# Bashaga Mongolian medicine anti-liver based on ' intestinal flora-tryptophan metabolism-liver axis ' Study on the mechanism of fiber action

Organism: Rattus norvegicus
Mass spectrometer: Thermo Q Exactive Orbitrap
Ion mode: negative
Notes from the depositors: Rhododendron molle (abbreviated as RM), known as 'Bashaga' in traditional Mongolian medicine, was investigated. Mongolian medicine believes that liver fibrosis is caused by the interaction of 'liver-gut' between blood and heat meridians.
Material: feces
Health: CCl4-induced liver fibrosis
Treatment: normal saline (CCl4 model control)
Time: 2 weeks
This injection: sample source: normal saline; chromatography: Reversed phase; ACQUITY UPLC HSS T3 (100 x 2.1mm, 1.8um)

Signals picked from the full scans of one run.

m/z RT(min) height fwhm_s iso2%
322.851 7.01 4.5e4 15 -
337.238 7.01 4.1e4 11 -
259.878 7.01 3.0e4 9 -
519.242 7.01 2.8e4 11 -
231.943 7.01 2.5e4 18 -
698.909 7.01 2.3e4 24 -
494.790 7.01 2.1e4 18 -
540.331 7.05 2.9e5 9 -
379.286 7.05 1.2e5 9 -
437.270 7.05 5.4e4 11 -
539.358 7.05 3.9e4 20 -
489.358 7.05 3.5e4 26 -
481.299 7.05 3.4e4 20 -
473.291 7.05 3.3e4 26 -
623.451 7.05 2.9e4 9 -
579.262 7.05 2.3e4 11 -
401.088 7.05 2.0e4 37 -
335.223 7.05 1.9e4 13 -
461.327 7.08 4.2e5 11 -
510.326 7.08 3.3e5 9 -
460.284 7.08 2.6e5 9 -
479.338 7.08 1.5e5 13 -
191.945 7.08 9.1e4 35 -
457.296 7.08 5.5e4 17 -
161.884 7.08 3.0e4 22 -
113.023 7.08 2.4e4 11 -
390.870 7.08 1.9e4 26 -
186.897 7.12 3.8e5 94 -
135.894 7.12 3.5e5 11 -
209.948 7.12 3.4e5 11 -
638.199 7.12 3.3e5 7 -
523.312 7.12 3.2e5 9 -
170.883 7.12 3.0e5 152 -
277.144 7.12 2.8e5 11 -
257.819 7.12 2.4e5 107 -
197.889 7.12 2.3e5 116 -
212.884 7.12 1.9e5 79 -
218.876 7.12 1.7e5 9 -
240.902 7.12 1.7e5 105 -
225.926 7.12 1.5e5 15 -
132.899 7.12 1.4e5 11 -
137.891 7.12 1.4e5 11 -
213.883 7.12 1.3e5 11 -
625.247 7.12 1.2e5 9 -
618.286 7.12 9.6e4 7 -
652.265 7.12 6.4e4 9 -
241.793 7.12 6.1e4 17 -
182.896 7.12 6.0e4 57 -
147.941 7.12 5.5e4 89 -
224.803 7.12 5.4e4 11 -
150.888 7.12 4.7e4 13 -
159.878 7.12 4.4e4 22 -
246.895 7.12 4.2e4 22 -
356.047 7.12 4.2e4 15 -
449.291 7.12 4.0e4 31 -
161.875 7.12 3.8e4 7 -
194.924 7.12 3.5e4 9 -
211.946 7.12 3.4e4 15 -
447.251 7.12 3.3e4 11 -
491.301 7.12 3.3e4 11 -
511.271 7.12 1.7e4 42 -
117.054 7.12 1.7e4 37 -
163.061 7.12 1.5e4 33 -
905.563 7.16 3.3e5 7 -
481.353 7.16 1.7e5 11 -
347.223 7.16 1.7e5 9 -
193.910 7.16 1.6e5 70 -
620.190 7.16 1.5e5 9 -
178.915 7.16 1.4e5 96 -
569.193 7.16 1.4e5 7 -
699.380 7.16 1.3e5 15 -
477.358 7.16 1.2e5 20 -
136.909 7.16 1.0e5 124 -
491.338 7.16 1.0e5 17 -
255.232 7.16 8.4e4 9 -
185.865 7.16 7.8e4 11 -
166.891 7.16 6.8e4 22 -
145.861 7.16 6.8e4 26 -
567.202 7.16 5.2e4 13 -
100.952 7.16 4.6e4 59 -
280.869 7.16 4.4e4 11 -
139.872 7.16 4.4e4 13 -
625.467 7.16 2.4e4 17 -
209.066 7.16 2.1e4 20 -
174.933 7.16 1.5e4 24 -
537.256 7.19 4.0e5 13 -
209.045 7.19 8.3e4 177 -
502.294 7.19 7.6e4 7 -
499.309 7.19 5.9e4 13 -
445.333 7.19 4.3e4 31 -
549.320 7.19 1.7e4 13 -
157.930 7.19 1.6e4 31 -
215.993 7.19 1.5e4 41 -
659.510 7.23 3.2e5 9 -
725.396 7.23 3.1e5 7 -
573.380 7.23 2.4e5 9 -
587.323 7.23 1.7e5 7 -
564.332 7.23 1.4e5 11 -
456.320 7.23 1.0e5 9 -
370.839 7.23 7.9e4 39 -
475.306 7.23 6.5e4 11 -
218.868 7.23 2.7e4 20 -
130.942 7.23 1.4e4 22 -
213.916 7.27 4.1e5 83 -
279.233 7.27 2.2e5 9 -
323.223 7.27 2.1e5 15 -
144.942 7.27 1.5e5 168 -
338.859 7.27 9.9e4 120 -
326.830 7.27 6.4e4 109 -
404.846 7.27 4.2e4 57 -
138.906 7.27 3.4e4 122 -
163.003 7.27 3.1e4 57 -
363.876 7.27 2.7e4 22 -
207.918 7.30 4.1e5 124 -
478.294 7.30 3.9e5 11 -
271.228 7.30 3.1e5 9 -
239.903 7.30 2.8e5 87 -
163.928 7.30 2.6e5 168 -
480.310 7.30 2.1e5 7 -
640.255 7.30 1.4e5 7 -
612.260 7.30 1.1e5 7 -
493.317 7.30 9.8e4 11 -
197.910 7.30 3.9e4 20 -
179.935 7.30 3.6e4 46 -
316.815 7.30 3.2e4 9 -
335.223 7.30 2.9e4 9 -
169.887 7.30 2.8e4 9 -
289.796 7.30 2.2e4 24 -
608.318 7.34 1.7e5 9 -
530.302 7.34 1.4e5 9 -
353.849 7.34 1.1e5 72 -
297.827 7.34 1.1e5 48 -
375.201 7.34 9.6e4 22 -
469.295 7.34 8.4e4 9 -
242.899 7.34 8.2e4 63 -
441.193 7.34 8.1e4 17 -
686.260 7.34 7.4e4 9 -
519.135 7.34 6.4e4 20 -
375.211 7.34 6.3e4 17 -
187.928 7.34 5.8e4 85 -
131.070 7.34 3.0e4 26 -
123.893 7.34 2.8e4 61 -
471.311 7.38 2.5e5 15 -
278.853 7.38 4.7e4 55 -
495.278 7.38 4.2e4 13 -
170.870 7.38 3.2e4 13 -
128.877 7.38 2.5e4 20 -
394.891 7.38 1.3e4 13 -
134.035 7.38 1.3e4 44 -
507.332 7.41 2.0e5 13 -
473.328 7.41 1.2e5 11 -
352.854 7.41 1.0e5 113 -
291.197 7.41 4.2e4 11 -
340.836 7.41 2.0e4 15 -
481.354 7.45 2.2e5 9 -
537.289 7.45 1.5e5 24 -
580.328 7.45 1.0e5 17 -
549.252 7.45 8.3e4 7 -
517.315 7.45 6.8e4 13 -
251.846 7.45 6.1e4 50 -
196.926 7.45 5.3e4 74 -
431.316 7.45 5.3e4 55 -
505.317 7.45 4.4e4 13 -
535.309 7.45 3.1e4 9 -
537.343 7.45 3.0e4 26 -
315.825 7.45 2.5e4 33 -
489.824 7.45 2.5e4 31 -
656.714 7.45 2.4e4 33 -
328.827 7.45 2.4e4 31 -
445.296 7.45 1.4e4 39 -
659.510 7.48 2.7e5 13 -
100.932 7.48 2.7e5 35 -
429.297 7.48 1.7e5 11 -
313.239 7.48 8.8e4 11 -
191.931 7.48 6.7e4 44 -
492.771 7.48 4.5e4 48 -
341.836 7.48 4.3e4 55 -
205.923 7.48 3.6e4 33 -
463.379 7.48 3.5e4 11 -
299.919 7.48 3.3e4 22 -
337.877 7.48 2.5e4 17 -
453.786 7.48 2.4e4 15 -
519.332 7.48 2.2e4 44 -
390.870 7.48 2.1e4 13 -
296.851 7.48 2.0e4 26 -
447.312 7.52 9.7e4 11 -
143.938 7.52 6.8e4 89 -
231.931 7.56 2.6e5 124 -
561.328 7.56 2.2e5 9 -
187.941 7.56 2.0e5 111 -
543.390 7.56 1.8e5 7 -
433.332 7.56 1.7e5 11 -
188.932 7.56 1.4e5 109 -
483.312 7.56 1.2e5 9 -
601.247 7.56 1.1e5 11 -
501.322 7.56 8.8e4 9 -
498.784 7.56 7.8e4 46 -
578.219 7.56 6.9e4 9 -
305.861 7.56 6.5e4 26 -
168.931 7.56 5.5e4 31 -
